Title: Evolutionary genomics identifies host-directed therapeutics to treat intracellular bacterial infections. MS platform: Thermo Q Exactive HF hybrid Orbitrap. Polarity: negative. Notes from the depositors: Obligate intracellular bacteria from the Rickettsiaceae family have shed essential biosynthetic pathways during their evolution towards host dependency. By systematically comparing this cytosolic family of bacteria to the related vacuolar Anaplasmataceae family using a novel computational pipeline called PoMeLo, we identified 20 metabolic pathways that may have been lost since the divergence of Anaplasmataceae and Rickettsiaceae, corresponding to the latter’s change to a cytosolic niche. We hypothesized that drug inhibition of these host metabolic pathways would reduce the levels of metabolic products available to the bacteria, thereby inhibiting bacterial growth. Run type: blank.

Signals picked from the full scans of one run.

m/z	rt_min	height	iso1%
364.8737	1.33	4.6e4	-
131.0713	1.34	6.1e5	-
251.0960	1.34	5.1e5	-
134.8651	1.34	4.6e5	-
170.8708	1.34	1.9e5	-
223.0646	1.34	1.7e5	-
249.0804	1.34	1.1e5	-
141.8680	1.34	1.0e5	-
326.8302	1.34	9.8e4	-
172.8678	1.34	9.4e4	-
126.8809	1.34	8.5e4	-
143.8651	1.34	7.0e4	-
79.9572	1.34	6.6e4	-
205.8397	1.34	5.2e4	-
113.0607	1.35	4.4e5	-
191.8551	1.35	1.2e5	-
158.8466	1.35	1.2e5	-
341.8352	1.35	8.0e4	-
185.8656	1.35	7.2e4	-
340.8374	1.35	6.6e4	-
166.8331	1.35	4.8e4	-
228.1605	1.36	6.5e5	-
309.1531	1.36	4.3e5	22
295.1375	1.36	3.1e5	-
99.0452	1.36	1.8e5	-
321.1742	1.36	1.4e5	-
227.0926	1.36	1.3e5	-
188.9980	1.36	8.0e4	-
118.9925	1.36	7.5e4	-
355.0200	1.36	7.4e4	-
175.0611	1.36	6.9e4	-
233.9359	1.36	6.8e4	-
205.0293	1.36	6.8e4	-
391.0013	1.36	5.7e4	-
391.8713	1.36	5.7e4	-
190.9935	1.36	4.9e4	-
215.0925	1.36	3.7e5	-
287.0227	1.36	3.5e5	-
215.9819	1.36	3.3e5	-
196.0107	1.36	2.3e5	-
